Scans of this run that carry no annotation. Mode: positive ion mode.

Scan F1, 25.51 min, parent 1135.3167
{"mz": [283.0900,284.0162,343.0121,344.0719,355.0776,356.1193,357.0616,358.0504,359.0795,360.0957,429.2047,430.1220,431.0985,432.1021,433.0959,434.0940,435.2186,505.1961,506.1594,507.1194,1117.5570,1118.4304],
 "intensity": [2708,1617,2683,2093,4665,4773,7613,5930,3649,2019,3157,4614,10000,8469,6753,3488,1671,2180,2324,2278,2549,2939]}

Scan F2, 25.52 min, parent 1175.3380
{"mz": [281.1669,282.0541,341.0818,341.8595,355.0965,401.2125,415.0066,416.3514,429.0442,430.2013,487.8306,504.0477,764.7126,836.7868,866.3737,1013.1789,1057.3553,1086.0316,1087.4220,1123.8003,1147.7028,1156.4211],
 "intensity": [5915,2459,1826,1636,10000,1711,2734,2100,5578,2602,1820,2553,1836,1970,1584,1614,1552,2289,1800,1843,2290,1958]}

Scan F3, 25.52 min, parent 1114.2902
{"mz": [269.1737,429.1759,681.6252,817.2682,851.9771,893.2802,984.1073,987.9183,1027.3774,1033.2921,1041.9774,1055.0093,1056.9330,1066.8279,1075.0441,1076.1327,1077.8264,1079.0834,1080.1879,1096.1453,1097.1089,1098.0930],
 "intensity": [1487,2954,1396,1475,1460,1318,1859,1371,3069,1400,1328,3562,2129,1273,4929,3833,5664,2300,1910,1473,10000,7324]}

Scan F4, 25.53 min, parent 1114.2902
{"mz": [355.1153,886.3784,954.3532,968.0074,998.8522,1013.7532,1025.3341,1026.2275,1029.4983,1031.1619,1040.1517,1054.1542,1055.0291,1069.9930,1074.9349,1076.0983,1077.1812,1078.1388,1095.1464,1096.2284,1097.0918,1098.0979],
 "intensity": [3193,1762,1752,2079,1781,1709,1752,1771,3000,2117,2102,3446,4893,2667,4670,8421,6502,4092,2858,10000,4670,2850]}

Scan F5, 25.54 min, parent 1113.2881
{"mz": [112.8733,139.9350,197.7691,230.9538,272.0165,409.9971,443.4179,587.9052,647.0038,706.9141,750.2114,1060.4800],
 "intensity": [8341,9962,9346,9146,9200,9735,9319,8282,9865,8174,8768,10000]}

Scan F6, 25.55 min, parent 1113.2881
{"mz": [829.9779,835.3671,851.6717,950.9784,982.0378,987.8372,1025.2073,1028.7924,1051.6730,1052.9768,1053.8395,1055.7491,1058.8862,1060.6343,1074.9128,1075.9496,1078.0259,1085.5842,1094.0309,1095.0315,1095.9395,1096.5535],
 "intensity": [655,678,748,664,911,646,1327,1084,670,1875,1467,896,916,719,1849,10000,1344,600,1125,7112,2918,989]}

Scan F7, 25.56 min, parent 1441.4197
{"mz": [341.0827,355.0435,356.0950,357.0998,371.0818,372.0035,373.0302,429.0643,430.1520,431.1630,445.0552,446.2261,447.1739,503.1453,504.1818,519.1219,1266.0236,1335.1926,1354.1021,1357.2354,1422.9774,1424.2375],
 "intensity": [3311,10000,4546,2322,6816,3843,2991,8452,3726,3179,7041,5586,2600,3296,2217,3005,1992,7144,9854,1792,8936,2313]}

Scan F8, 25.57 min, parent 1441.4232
{"mz": [325.1290,327.0683,341.0375,342.1213,355.0274,356.1580,371.1943,372.2151,429.0944,430.1327,445.1437,446.1022,503.1837,504.2753,519.1636,520.1033,1219.1870,1265.1954,1353.1511,1354.1998,1406.5260,1423.3176],
 "intensity": [2861,1656,4744,1376,7729,3567,5371,2764,10000,3845,8931,3047,2563,1982,3074,1501,1788,1780,6958,1476,1265,1794]}

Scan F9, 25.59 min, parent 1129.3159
{"mz": [147.0661,149.0450,221.0845,222.0851,225.0433,239.0950,267.0010,281.0517,282.0520,283.0496,285.0099,299.0623,300.0622,341.0175,342.0183,355.0711,356.0708,357.0662,359.0291,360.0295,415.0366,429.0888],
 "intensity": [1865,8335,10000,2092,6885,3416,1917,6919,2035,1826,4604,6318,2024,5991,2202,7969,3782,2839,6411,2019,1752,1721]}

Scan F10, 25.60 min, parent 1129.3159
{"mz": [147.0657,149.0450,221.0847,222.0844,225.0435,239.0955,266.9992,281.0515,282.0519,285.0097,299.0624,300.0618,341.0185,342.0187,344.9778,355.0706,356.0719,359.0287,360.0289,400.9851,415.0370,416.0400],
 "intensity": [1826,7676,10000,1422,7637,3796,2372,7788,2998,3931,6572,1973,6812,3020,1392,9429,4707,6436,2629,1907,1941,1747]}

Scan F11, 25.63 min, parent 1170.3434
{"mz": [537.4183,605.6962,719.7285,833.8350,873.0110,914.3333,971.3442,1012.2198,1095.0844,1115.1755,1116.8413,1129.3569,1131.3469,1133.5372,1138.6735,1139.5354,1148.6144,1152.9493,1154.8132,1159.6133,1162.4294,1164.5316],
 "intensity": [1910,10000,3755,2480,2169,1475,1326,1732,2496,4260,3079,1578,2032,3257,2673,2001,2595,4368,2368,4509,1268,2830]}

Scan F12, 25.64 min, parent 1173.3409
{"mz": [702.6151,714.9366,885.7507,905.9413,943.7859,959.7054,971.0276,1011.0466,1057.3290,1085.0206,1087.5273,1113.7108,1114.6112,1118.8551,1124.7434,1125.6979,1128.7264,1138.4054,1142.4586,1143.6361,1155.2893,1160.2966],
 "intensity": [2999,2280,2593,2205,2282,4093,3209,2717,2926,4645,2412,2076,1962,1990,1911,2384,2528,3402,4552,1886,10000,1855]}

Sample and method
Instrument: LTQ Velos ETD
Study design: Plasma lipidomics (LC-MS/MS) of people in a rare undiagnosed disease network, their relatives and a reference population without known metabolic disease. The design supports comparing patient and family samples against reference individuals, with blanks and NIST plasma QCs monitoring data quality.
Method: LC-MS/MS lipidomics positive mode
Run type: blank
Study: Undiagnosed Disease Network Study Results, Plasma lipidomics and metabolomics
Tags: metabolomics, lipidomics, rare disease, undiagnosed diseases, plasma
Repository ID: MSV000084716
